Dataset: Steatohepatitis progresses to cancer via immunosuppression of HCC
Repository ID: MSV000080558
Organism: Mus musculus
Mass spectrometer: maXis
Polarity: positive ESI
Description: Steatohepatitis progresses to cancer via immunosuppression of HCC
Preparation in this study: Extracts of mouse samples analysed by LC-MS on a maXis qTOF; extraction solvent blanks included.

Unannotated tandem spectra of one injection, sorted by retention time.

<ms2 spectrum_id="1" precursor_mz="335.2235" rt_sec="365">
<mass_to_charge>136.1231 137.1133 157.1064 162.0261 167.0749 174.1402 193.0804 196.1400 208.0977 221.1210 242.2112 264.0538 299.2005 301.1728 303.6817 305.1752 306.1758 306.6804 317.1779 323.2074 333.2015 335.2203</mass_to_charge>
<RelativeIntensity>16 10 10 11 10 11 10 10 10 13 12 11 16 13 10 10 19 18 11 12 43 100</RelativeIntensity>
</ms2>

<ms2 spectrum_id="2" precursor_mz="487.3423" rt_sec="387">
<mass_to_charge>119.0875 120.0893 123.1197 133.1044 135.1204 145.1006 147.1217 174.1349 187.1485 199.1491 235.1730 261.1921 344.2996 451.3257 469.2897 469.3293 470.3377 471.3332 484.2435 485.2762 485.3215 487.3391</mass_to_charge>
<RelativeIntensity>33 23 34 38 27 35 32 22 22 25 34 25 25 50 28 84 55 35 30 29 37 100</RelativeIntensity>
</ms2>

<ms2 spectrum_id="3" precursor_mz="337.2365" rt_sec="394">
<mass_to_charge>131.0896 135.1197 174.1312 177.0772 195.1356 217.1436 241.1692 243.7968 253.1995 257.1415 259.1546 264.0306 264.1413 285.6838 294.2367 306.1852 313.2393 315.1994 325.1757 335.1840 335.2175 337.2367</mass_to_charge>
<RelativeIntensity>10 10 11 10 13 10 15 12 10 12 10 15 10 21 10 11 13 11 11 19 93 100</RelativeIntensity>
</ms2>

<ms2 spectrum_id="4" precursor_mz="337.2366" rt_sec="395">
<mass_to_charge>105.0441 121.0405 133.1027 149.0159 151.0038 151.0913 165.0978 171.0002 173.1318 186.1151 193.0212 247.0887 266.7849 275.1642 285.6863 296.3166 303.6682 316.1451 317.2112 319.1552 335.2185 337.2377</mass_to_charge>
<RelativeIntensity>6 5 8 6 9 6 8 5 7 7 7 7 9 6 7 9 7 8 7 17 38 100</RelativeIntensity>
</ms2>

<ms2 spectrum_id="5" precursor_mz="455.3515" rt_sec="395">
<mass_to_charge>95.0863 121.0998 127.1125 149.1002 149.1305 173.1355 178.1716 183.1202 187.1479 189.1635 191.1808 203.1820 205.1588 207.1219 217.1678 217.1955 243.1769 261.1917 413.2708 437.3435 453.7737 455.3570</mass_to_charge>
<RelativeIntensity>25 36 35 31 27 24 23 32 24 30 23 22 35 23 28 24 26 28 37 54 23 100</RelativeIntensity>
</ms2>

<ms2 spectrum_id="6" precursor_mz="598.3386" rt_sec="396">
<mass_to_charge>146.0608 148.0573 159.1233 162.0566 163.0595 165.1339 190.0512 192.0677 208.0627 209.0614 245.1532 299.2603 337.2544 355.2653 356.2685 373.2707 560.5669 562.3128 575.3287 580.3323 596.2050 598.3347</mass_to_charge>
<RelativeIntensity>9 4 6 65 11 4 34 6 100 6 8 5 6 37 11 4 4 8 4 8 5 6</RelativeIntensity>
</ms2>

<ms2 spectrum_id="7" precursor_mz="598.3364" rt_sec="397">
<mass_to_charge>146.0678 158.0857 162.0570 163.0597 182.8942 190.0515 191.0531 192.0728 199.1474 208.0633 209.0631 304.1949 313.1158 355.2624 356.2706 521.8419 562.3101 573.2698 574.2696 575.2895 580.3235 596.3785</mass_to_charge>
<RelativeIntensity>7 6 69 18 7 26 6 7 7 100 16 6 6 31 16 7 8 6 6 8 14 11</RelativeIntensity>
</ms2>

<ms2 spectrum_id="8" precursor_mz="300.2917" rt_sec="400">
<mass_to_charge>81.0717 83.0832 95.0879 96.0875 97.1027 121.1033 149.1340 164.9453 165.0105 176.0780 184.0822 193.0742 201.1301 253.2221 270.2791 272.1544 280.2675 281.2638 282.2785 283.2859 298.2747 300.2945</mass_to_charge>
<RelativeIntensity>15 5 8 6 14 13 5 7 7 6 6 7 5 5 10 9 17 7 22 10 7 100</RelativeIntensity>
</ms2>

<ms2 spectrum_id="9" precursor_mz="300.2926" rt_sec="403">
<mass_to_charge>81.0692 83.0797 91.0557 141.1702 163.1505 174.1047 180.1107 184.0745 184.0956 218.1285 230.0713 234.1373 236.0318 240.1057 242.0155 247.1286 256.2372 263.1360 280.2652 281.2695 282.2809 300.2892</mass_to_charge>
<RelativeIntensity>17 14 11 12 10 11 12 23 12 10 16 12 14 10 10 15 12 15 20 26 17 100</RelativeIntensity>
</ms2>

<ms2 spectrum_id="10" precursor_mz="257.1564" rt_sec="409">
<mass_to_charge>81.0715 119.0848 130.0525 149.1357 170.0795 178.0999 180.0925 186.1003 190.0959 191.1065 197.1026 207.1199 216.1298 225.1330 233.1329 234.1427 237.1423 239.1566 243.1485 246.1481 251.0966 255.1553</mass_to_charge>
<RelativeIntensity>17 13 15 17 25 16 12 30 11 24 18 17 14 88 36 100 31 15 21 83 12 18</RelativeIntensity>
</ms2>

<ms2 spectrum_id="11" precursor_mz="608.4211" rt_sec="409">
<mass_to_charge>173.1339 213.1683 215.1810 275.2002 339.2701 357.2827 358.2830 395.2306 411.2729 413.2362 414.2421 431.2489 432.2531 447.2438 449.2588 450.2637 465.2562 467.2697 599.4174 599.9172 600.4293 608.4223</mass_to_charge>
<RelativeIntensity>5 6 7 7 7 88 19 9 6 22 9 37 10 8 62 11 5 14 5 10 8 100</RelativeIntensity>
</ms2>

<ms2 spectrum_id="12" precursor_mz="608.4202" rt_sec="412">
<mass_to_charge>161.1328 221.1595 247.1743 275.2081 357.2803 358.2831 395.2223 412.2739 413.2390 414.2455 431.2477 432.2546 447.2439 448.2363 449.2614 450.2653 465.2577 467.2693 599.4125 599.9149 605.4859 608.4225</mass_to_charge>
<RelativeIntensity>7 6 10 6 93 23 8 7 22 7 37 10 9 7 50 10 7 29 7 9 16 100</RelativeIntensity>
</ms2>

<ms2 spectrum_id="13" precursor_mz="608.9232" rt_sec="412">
<mass_to_charge>133.1060 163.1504 357.2802 358.2814 394.2601 395.2252 411.2690 413.2344 414.2431 429.2334 431.2495 432.2514 447.2426 449.2608 450.2651 467.2740 468.2679 599.4183 605.4857 606.4882 607.4043 608.9233</mass_to_charge>
<RelativeIntensity>8 8 100 10 6 14 7 28 12 6 52 12 19 66 17 11 13 16 11 9 11 82</RelativeIntensity>
</ms2>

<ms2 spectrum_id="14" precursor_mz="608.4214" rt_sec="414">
<mass_to_charge>175.1522 195.1415 357.2809 358.2805 394.2588 395.2289 412.2797 413.2383 414.2365 431.2508 432.2474 447.2480 449.2596 450.2647 467.2689 468.2712 599.4193 599.9161 605.4094 605.4899 606.4904 608.4224</mass_to_charge>
<RelativeIntensity>5 5 84 21 7 17 7 22 6 39 6 8 47 10 15 12 14 9 6 16 5 100</RelativeIntensity>
</ms2>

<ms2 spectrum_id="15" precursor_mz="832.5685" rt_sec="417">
<mass_to_charge>216.0636 268.2659 299.2594 300.2647 339.2640 357.2772 379.2260 383.3001 419.3183 422.2703 423.2776 437.1940 438.2030 440.2792 441.2811 442.2824 443.3207 444.3145 457.2310 516.3092 517.3093 632.4177</mass_to_charge>
<RelativeIntensity>2 3 42 6 2 7 3 1 1 8 2 7 1 100 22 3 1 1 1 5 2 1</RelativeIntensity>
</ms2>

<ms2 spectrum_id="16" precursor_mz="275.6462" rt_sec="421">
<mass_to_charge>105.0719 116.9899 122.0042 125.0045 130.9999 135.1186 143.0692 147.0453 147.1184 177.0222 177.1277 181.0297 187.1094 194.0595 214.9467 221.1141 239.1272 240.0988 243.1768 256.0090 260.2036 265.1656</mass_to_charge>
<RelativeIntensity>57 40 52 60 69 36 74 45 55 38 60 64 60 60 100 43 55 60 57 43 40 57</RelativeIntensity>
</ms2>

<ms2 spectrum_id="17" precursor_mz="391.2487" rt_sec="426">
<mass_to_charge>86.0616 121.1015 146.0801 153.0473 156.0600 156.0823 159.1203 182.0862 190.0991 190.1322 201.0954 201.1464 211.1519 327.2810 329.1668 335.2506 371.2307 377.2405 389.2222 389.2722 389.4581 391.2459</mass_to_charge>
<RelativeIntensity>6 6 7 6 6 12 6 6 7 7 6 6 7 6 7 8 8 7 6 12 6 100</RelativeIntensity>
</ms2>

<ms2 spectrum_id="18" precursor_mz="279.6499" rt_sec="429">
<mass_to_charge>80.0565 83.0852 99.0823 104.1070 109.0975 112.9893 133.1033 136.9355 147.1203 161.1227 169.0944 180.9601 184.0737 192.9640 220.9340 233.9728 240.1062 241.1044 257.1168 260.1508 261.1097 264.2386</mass_to_charge>
<RelativeIntensity>41 56 100 44 39 48 45 72 64 41 45 64 64 61 47 39 86 100 55 39 53 42</RelativeIntensity>
</ms2>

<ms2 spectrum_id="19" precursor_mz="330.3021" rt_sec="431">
<mass_to_charge>79.0513 97.1035 109.1004 111.1192 118.9228 152.0861 185.0873 223.0446 249.1490 265.2500 266.2581 267.1634 270.2741 282.2810 290.7084 294.2849 298.6860 300.2842 308.1916 312.2985 313.2948 330.3020</mass_to_charge>
<RelativeIntensity>2 2 4 2 2 2 2 2 2 3 3 2 2 2 2 3 2 5 2 3 3 100</RelativeIntensity>
</ms2>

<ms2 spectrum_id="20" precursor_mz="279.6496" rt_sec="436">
<mass_to_charge>86.0975 104.1064 125.0001 131.0025 135.9250 136.9322 150.0393 154.9441 162.9453 167.0475 170.8504 172.9545 180.9603 184.0769 198.9694 216.9797 240.0948 241.1060 244.0295 250.1172 252.1122 271.1409</mass_to_charge>
<RelativeIntensity>35 38 47 23 15 57 14 21 20 33 20 31 29 100 28 20 39 17 24 31 24 18</RelativeIntensity>
</ms2>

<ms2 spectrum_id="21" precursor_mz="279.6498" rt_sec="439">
<mass_to_charge>95.0866 104.1072 123.1227 131.0016 133.1012 138.9675 141.0985 145.1073 149.0288 154.9433 155.0615 158.0383 161.1356 162.9482 163.1508 167.0459 172.9658 184.0743 210.9690 228.9831 240.1108 267.1404</mass_to_charge>
<RelativeIntensity>39 100 43 44 39 40 45 36 35 57 36 33 39 89 33 83 36 89 47 41 83 68</RelativeIntensity>
</ms2>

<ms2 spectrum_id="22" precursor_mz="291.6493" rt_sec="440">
<mass_to_charge>81.0693 87.0989 95.0844 104.1047 109.0999 119.0871 130.0209 148.0074 165.9469 173.1127 184.0747 198.9454 198.9734 226.0023 239.1194 242.1651 246.1571 255.2366 264.1432 270.0353 273.1585 288.6879</mass_to_charge>
<RelativeIntensity>52 24 24 64 24 27 25 24 28 23 100 23 35 21 38 38 24 21 40 22 23 37</RelativeIntensity>
</ms2>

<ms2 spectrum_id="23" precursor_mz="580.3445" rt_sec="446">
<mass_to_charge>81.0698 116.0193 130.0525 135.1215 142.0346 144.0108 149.1344 162.0226 179.0478 184.0757 208.0663 213.1763 266.0851 308.0963 313.2774 391.1937 498.2486 534.2900 564.3022 577.3682 578.4388 580.3409</mass_to_charge>
<RelativeIntensity>18 9 8 16 10 9 9 16 37 25 12 8 9 56 23 9 11 9 9 18 9 100</RelativeIntensity>
</ms2>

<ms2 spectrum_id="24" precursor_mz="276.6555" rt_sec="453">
<mass_to_charge>104.0882 109.0988 112.9931 118.9235 124.9943 133.1004 136.9294 141.0436 146.1057 147.0173 165.0135 167.0405 184.0792 193.1281 219.1238 246.9948 252.9559 255.0021 269.9783</mass_to_charge>
<RelativeIntensity>39 44 30 100 30 41 31 54 33 54 39 51 97 49 41 64 52 20 31</RelativeIntensity>
</ms2>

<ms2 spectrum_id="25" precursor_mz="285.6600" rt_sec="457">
<mass_to_charge>104.1089 112.9924 118.9204 125.0094 149.0163 150.0364 154.9426 162.9450 180.9639 183.7812 184.0760 197.0574 198.9641 210.9707 226.0464 246.9899 254.9949 267.7657 267.8599 268.2905 273.0193 277.1556</mass_to_charge>
<RelativeIntensity>85 28 38 27 39 26 61 32 26 46 41 25 50 72 28 28 49 28 35 31 26 100</RelativeIntensity>
</ms2>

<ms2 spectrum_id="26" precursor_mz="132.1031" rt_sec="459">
<mass_to_charge>86.0677 86.0964 87.0987 132.1028</mass_to_charge>
<RelativeIntensity>6 100 5 93</RelativeIntensity>
</ms2>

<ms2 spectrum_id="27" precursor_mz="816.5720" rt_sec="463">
<mass_to_charge>104.1071 146.9837 313.2758 438.2981 459.2504 460.2523 461.2531 518.3224 519.3265 520.3308</mass_to_charge>
<RelativeIntensity>5 6 4 1 28 7 1 100 24 5</RelativeIntensity>
</ms2>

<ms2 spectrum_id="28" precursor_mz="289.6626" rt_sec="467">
<mass_to_charge>95.0854 104.1110 112.9960 135.0790 137.0642 146.0213 152.9700 162.9544 184.0725 189.1675 196.9320 197.9939 222.9973 224.0015 237.9975 240.1059 256.0042 260.1282 266.1295 280.1372 282.2650 288.1485</mass_to_charge>
<RelativeIntensity>59 34 35 34 39 47 45 70 47 35 38 53 38 38 42 100 62 35 39 59 41 39</RelativeIntensity>
</ms2>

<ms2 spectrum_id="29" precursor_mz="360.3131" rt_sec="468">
<mass_to_charge>83.0826 84.0424 102.0543 123.0787 153.0707 154.9436 245.2230 252.2674 263.1365 264.2701 265.2426 282.2800 300.2927 306.2842 324.2869 342.3003 343.3073 344.2993 345.2462 358.2935 358.3297 360.3157</mass_to_charge>
<RelativeIntensity>15 11 12 10 13 12 12 13 11 34 10 57 24 13 23 100 22 12 13 14 42 85</RelativeIntensity>
</ms2>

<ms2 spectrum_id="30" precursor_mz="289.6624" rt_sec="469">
<mass_to_charge>81.0709 86.0992 124.9992 154.9478 169.0461 176.9617 184.0745 190.9611 197.1914 208.9308 231.9752 233.9553 240.0637 240.0963 255.9395 256.0068 265.1694 267.2427 269.9918 273.9676 280.9276 283.8566</mass_to_charge>
<RelativeIntensity>100 63 80 47 55 80 76 51 67 47 73 47 49 73 55 67 57 49 55 55 47 61</RelativeIntensity>
</ms2>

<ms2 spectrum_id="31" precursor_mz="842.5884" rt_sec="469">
<mass_to_charge>104.1074 146.9833 339.2914 485.2656 486.2693 487.2715 544.3388 545.3414 546.3425</mass_to_charge>
<RelativeIntensity>9 4 4 32 8 2 100 27 4</RelativeIntensity>
</ms2>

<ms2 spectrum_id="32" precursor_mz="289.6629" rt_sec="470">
<mass_to_charge>81.0728 118.9143 149.0172 165.0259 185.0792 214.9429 215.2039 228.9783 229.0846 237.9951 240.0954 247.2497 250.1312 257.1168 261.1440 267.1387 271.2264 277.1281 277.1542 280.7020 283.0970 286.1622</mass_to_charge>
<RelativeIntensity>54 44 48 51 41 48 51 44 56 60 60 48 68 48 57 46 46 83 100 56 54 54</RelativeIntensity>
</ms2>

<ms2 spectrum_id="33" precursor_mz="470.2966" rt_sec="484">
<mass_to_charge>81.0712 83.0842 95.0862 97.1009 98.9850 109.1013 111.1155 123.1179 155.0116 156.0149 173.0214 221.2256 229.0499 230.0534 297.2812 298.2809 327.2926 395.2594 396.2607 450.3008 468.3084 470.2991</mass_to_charge>
<RelativeIntensity>2 2 4 4 26 2 2 2 100 5 31 2 54 3 9 2 10 13 4 3 12 10</RelativeIntensity>
</ms2>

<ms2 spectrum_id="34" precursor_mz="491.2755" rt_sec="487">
<mass_to_charge>124.9988 176.9957 184.0719 188.1139 191.0520 195.0052 251.0344 253.0340 315.1735 331.2857 339.2931 353.3073 359.2935 399.2296 401.2408 449.2186 475.2137 475.3045 476.3250 489.3030 489.3488 491.2751</mass_to_charge>
<RelativeIntensity>3 17 8 3 9 10 26 3 3 3 15 10 3 4 3 3 3 3 5 4 7 100</RelativeIntensity>
</ms2>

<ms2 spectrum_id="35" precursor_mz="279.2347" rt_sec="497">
<mass_to_charge>81.0715 96.0905 119.0863 125.0598 137.1336 147.1242 149.0219 157.1187 163.1146 165.0438 172.9527 181.0259 184.0711 195.1433 207.1208 237.1846 240.1063 243.2164 260.0420 263.2225 273.1385 279.2344</mass_to_charge>
<RelativeIntensity>8 9 15 8 15 12 11 11 9 13 10 11 14 10 9 8 25 12 10 10 10 100</RelativeIntensity>
</ms2>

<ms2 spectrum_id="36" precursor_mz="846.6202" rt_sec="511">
<mass_to_charge>104.1074 146.9838 341.3094 342.3091 487.2278 487.2797 488.2827 489.2912 546.2584 546.3524 547.3584 548.2916 548.3625</mass_to_charge>
<RelativeIntensity>9 2 6 1 1 36 7 1 1 100 26 1 5</RelativeIntensity>
</ms2>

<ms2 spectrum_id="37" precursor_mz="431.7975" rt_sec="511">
<mass_to_charge>109.0997 163.0798 169.0475 184.0708 217.0602 226.0190 226.1256 240.1063 255.0942 255.1780 269.1628 271.2054 281.9065 299.6743 327.2563 339.2206 341.2263 350.2505 357.2385 429.3194 429.7860 431.7949</mass_to_charge>
<RelativeIntensity>12 8 9 12 9 10 10 9 7 7 7 18 8 11 7 26 9 8 25 18 8 100</RelativeIntensity>
</ms2>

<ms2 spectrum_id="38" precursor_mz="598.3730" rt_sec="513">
<mass_to_charge>122.0618 123.0638 139.1160 140.0706 155.0110 158.0817 176.0927 184.0754 202.0342 220.0395 276.0678 283.2632 295.2318 312.3348 415.2549 501.0562 544.3398 545.3475 546.3497 562.3484 574.2958 598.3727</mass_to_charge>
<RelativeIntensity>65 9 8 60 7 48 37 14 15 17 22 21 7 8 9 7 100 21 8 14 9 77</RelativeIntensity>
</ms2>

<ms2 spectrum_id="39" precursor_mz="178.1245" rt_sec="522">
<mass_to_charge>113.9571 133.9908 155.9778 176.0950 178.1240</mass_to_charge>
<RelativeIntensity>8 5 7 6 100</RelativeIntensity>
</ms2>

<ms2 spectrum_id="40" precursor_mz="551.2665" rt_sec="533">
<mass_to_charge>104.1071 118.0877 131.0705 184.0757 313.2737 368.3251 379.1925 393.2115 407.2210 421.2413 436.2345 449.2195 451.2488 495.2835 496.2855 507.2437 508.2500 523.2750 524.2748 536.2455 548.3356 551.2665</mass_to_charge>
<RelativeIntensity>8 2 3 8 4 2 3 2 2 2 2 2 5 5 3 5 2 12 8 3 2 100</RelativeIntensity>
</ms2>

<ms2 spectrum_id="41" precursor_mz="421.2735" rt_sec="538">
<mass_to_charge>94.1092 105.0742 110.1163 121.1031 145.1034 147.1194 153.0537 155.0123 173.1275 174.0948 178.1311 183.0464 183.1169 197.9990 239.1734 285.2231 295.6755 347.0204 374.2208 419.2327 419.2794 419.3208</mass_to_charge>
<RelativeIntensity>10 11 9 13 19 21 11 59 13 12 11 100 12 9 10 10 11 11 10 27 18 21</RelativeIntensity>
</ms2>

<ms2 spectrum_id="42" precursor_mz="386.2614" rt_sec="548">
<mass_to_charge>109.0999 120.0644 121.1081 137.0561 149.0116 150.0830 157.0826 167.0259 172.1028 173.1163 181.1100 190.0414 200.1167 206.1230 209.1225 218.1272 243.1425 337.2077 343.1976 361.2085 384.3484 386.2592</mass_to_charge>
<RelativeIntensity>5 6 6 4 7 4 4 15 9 4 8 7 7 7 21 5 4 14 18 5 6 100</RelativeIntensity>
</ms2>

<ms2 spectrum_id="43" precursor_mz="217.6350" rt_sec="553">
<mass_to_charge>81.0717 82.0738 97.0641 97.1013 105.0538 109.1001 119.0186 121.1032 123.1221 131.0009 135.1221 136.0754 139.0277 149.0143 158.9584 167.0263 177.0136 177.1564 197.1215 205.1337 206.1288 216.1302</mass_to_charge>
<RelativeIntensity>20 12 10 6 17 18 18 21 12 69 15 12 12 52 12 47 20 6 42 15 100 13</RelativeIntensity>
</ms2>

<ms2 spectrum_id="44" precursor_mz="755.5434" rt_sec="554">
<mass_to_charge>184.0724 343.1891 374.2609 377.2696 378.2698 379.2733 386.2617 397.2909 401.2674 402.2717 403.2709 575.3972</mass_to_charge>
<RelativeIntensity>2 1 1 24 8 2 3 1 100 22 2 1</RelativeIntensity>
</ms2>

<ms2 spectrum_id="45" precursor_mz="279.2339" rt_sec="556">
<mass_to_charge>81.0639 81.0751 93.0712 95.0878 100.0833 109.1035 111.0007 121.0977 123.1187 133.1002 135.0795 136.9333 149.0292 161.1147 170.9213 187.1474 197.1205 207.0550 218.1014 237.1669 245.1293 262.2136</mass_to_charge>
<RelativeIntensity>61 53 35 69 26 99 27 40 100 26 27 40 35 42 38 29 36 27 52 35 35 35</RelativeIntensity>
</ms2>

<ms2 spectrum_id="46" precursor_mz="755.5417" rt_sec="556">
<mass_to_charge>184.0741 189.1164 228.9789 343.1946 377.2252 377.2685 378.2734 379.2802 386.2659 398.2636 399.3101 401.1795 401.2681 402.2734 403.2746 404.2798 433.3339 492.3363 575.3832 575.8865 752.4147 753.5358</mass_to_charge>
<RelativeIntensity>4 2 2 1 3 35 9 1 3 3 2 1 100 23 3 2 2 1 1 3 1 2</RelativeIntensity>
</ms2>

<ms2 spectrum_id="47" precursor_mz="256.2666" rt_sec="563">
<mass_to_charge>75.0634 79.0538 89.0562 102.0901 125.1376 134.9758 135.1205 155.1571 166.9780 189.0528 195.0207 210.1304 211.1292 237.2180 241.0693 256.2679</mass_to_charge>
<RelativeIntensity>6 6 7 6 6 4 5 10 5 5 6 5 8 5 4 100</RelativeIntensity>
</ms2>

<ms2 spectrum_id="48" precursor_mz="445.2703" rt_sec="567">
<mass_to_charge>149.0012 151.0762 165.0575 165.0957 176.1082 177.0922 182.0835 183.0414 191.1075 200.0768 205.0246 342.1723 359.0516 383.3031 404.2807 410.3434 425.3061 427.3511 428.3076 443.3219 443.4055 445.2721</mass_to_charge>
<RelativeIntensity>3 21 4 3 3 4 3 5 8 3 3 3 3 3 3 3 3 3 4 10 3 100</RelativeIntensity>
</ms2>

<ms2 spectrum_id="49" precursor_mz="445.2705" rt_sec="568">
<mass_to_charge>147.0564 148.9986 149.1353 151.0773 152.0783 165.0647 166.0267 177.0902 183.0446 191.1100 203.1870 205.0245 237.1964 337.2747 384.3565 397.3382 425.2991 426.2375 427.3668 442.3768 443.3110 445.2692</mass_to_charge>
<RelativeIntensity>3 5 7 29 5 3 3 6 4 8 5 8 5 5 3 3 6 3 6 3 9 100</RelativeIntensity>
</ms2>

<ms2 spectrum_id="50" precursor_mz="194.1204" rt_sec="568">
<mass_to_charge>89.0597 135.0475 170.9579 177.0916 194.1207</mass_to_charge>
<RelativeIntensity>10 21 6 9 100</RelativeIntensity>
</ms2>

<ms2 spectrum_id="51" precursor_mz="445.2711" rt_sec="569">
<mass_to_charge>81.0668 99.0801 148.9983 151.0773 163.1198 165.0939 167.0806 183.0467 192.1151 193.1625 205.0254 219.1806 237.1767 339.2860 425.3129 442.3145 442.4002 443.2502 443.3032 443.3294 443.3636 445.2709</mass_to_charge>
<RelativeIntensity>4 2 4 7 2 4 3 7 3 3 4 3 3 3 3 4 4 3 5 8 4 100</RelativeIntensity>
</ms2>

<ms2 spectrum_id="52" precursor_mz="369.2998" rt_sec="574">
<mass_to_charge>86.0979 106.0528 107.0863 132.1024 137.0621 156.1789 184.0787 214.1679 224.2445 243.0640 259.1663 293.6883 305.2882 311.2992 312.3067 313.2030 339.1039 353.2547 359.7729 367.1732 367.2878 369.2971</mass_to_charge>
<RelativeIntensity>4 5 4 5 3 3 5 4 5 5 4 3 5 5 4 3 5 4 5 8 4 100</RelativeIntensity>
</ms2>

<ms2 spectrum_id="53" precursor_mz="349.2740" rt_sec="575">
<mass_to_charge>75.0434 83.0821 131.0860 147.0631 173.1413 189.0061 201.1310 222.0045 223.0518 239.2388 258.2549 261.1128 289.1876 306.1801 313.2753 331.2118 335.1842 337.1991 347.2006 347.2567 347.3355 349.2713</mass_to_charge>
<RelativeIntensity>3 4 3 3 4 4 3 4 4 5 3 3 3 3 3 12 4 5 3 15 5 100</RelativeIntensity>
</ms2>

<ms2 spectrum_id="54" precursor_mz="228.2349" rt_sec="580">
<mass_to_charge>83.0861 84.0792 127.0592 172.9467 173.0767 184.1299 185.1246 188.0772 205.9668 210.0745 210.2173 228.2350</mass_to_charge>
<RelativeIntensity>9 8 8 12 5 8 7 7 10 9 11 100</RelativeIntensity>
</ms2>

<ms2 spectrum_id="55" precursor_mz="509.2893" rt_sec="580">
<mass_to_charge>85.0997 111.1153 112.0298 142.0272 144.0698 184.0762 186.0933 231.1441 242.1132 338.3076 339.2979 369.3514 407.4081 465.3392 466.8778 467.3546 482.1948 506.4007 506.4321 506.4703 507.4053 509.2868</mass_to_charge>
<RelativeIntensity>3 3 3 12 3 5 3 3 3 3 5 3 3 4 3 8 3 4 4 4 3 100</RelativeIntensity>
</ms2>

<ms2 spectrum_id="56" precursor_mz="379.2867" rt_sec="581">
<mass_to_charge>85.0632 89.9511 97.0627 134.0207 135.1163 153.1273 159.1183 176.0996 195.1308 206.2137 210.1258 271.2453 289.2287 297.1662 305.1520 317.3000 353.2240 354.1963 363.3260 377.2771 377.3609 379.2832</mass_to_charge>
<RelativeIntensity>4 3 3 6 4 3 3 4 4 3 4 3 4 3 6 4 3 3 4 21 3 100</RelativeIntensity>
</ms2>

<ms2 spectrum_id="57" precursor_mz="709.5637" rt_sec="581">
<mass_to_charge>140.0709 184.0749 313.2730 323.6569 349.2716 350.2763 351.2411 352.2391 353.2681 354.2703 355.2784 377.3060 379.2832 380.2883 383.1801 491.1938 541.4137 706.4348 706.5272 707.4247 707.4843 707.5361</mass_to_charge>
<RelativeIntensity>2 3 2 2 9 6 5 4 100 24 4 2 91 20 5 2 2 3 2 2 3 4</RelativeIntensity>
</ms2>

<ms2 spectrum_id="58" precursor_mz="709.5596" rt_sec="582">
<mass_to_charge>179.0151 184.0753 313.2810 349.2734 350.2750 351.2390 352.2348 353.2687 354.2299 354.2739 355.2734 363.7802 376.2820 377.2714 379.2834 380.2877 381.2848 523.4677 584.9255 597.6749 706.4771 707.4814</mass_to_charge>
<RelativeIntensity>1 2 1 13 7 2 2 94 2 15 3 1 1 2 100 18 6 2 1 1 1 1</RelativeIntensity>
</ms2>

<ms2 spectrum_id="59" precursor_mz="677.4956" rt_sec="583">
<mass_to_charge>139.0883 249.1231 280.1909 319.2307 337.2358 338.2379 343.1962 349.2106 349.2765 350.2771 351.2272 353.2685 363.2504 367.1936 373.2172 379.2831 380.2834 534.5198 673.5392 675.4678 675.4960 677.4936</mass_to_charge>
<RelativeIntensity>1 2 1 1 1 2 2 2 27 4 2 7 7 2 2 2 1 1 1 2 2 100</RelativeIntensity>
</ms2>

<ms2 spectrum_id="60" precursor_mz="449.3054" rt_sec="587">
<mass_to_charge>81.0706 83.0864 95.0847 97.0971 98.9847 109.1017 111.1122 127.0170 137.0598 137.1344 155.0123 157.0239 183.0445 184.0471 201.0548 305.2896 323.2945 390.3549 395.1792 411.3612 447.2835 449.3058</mass_to_charge>
<RelativeIntensity>4 7 5 4 23 4 5 14 5 4 52 3 100 6 19 5 6 3 3 7 11 31</RelativeIntensity>
</ms2>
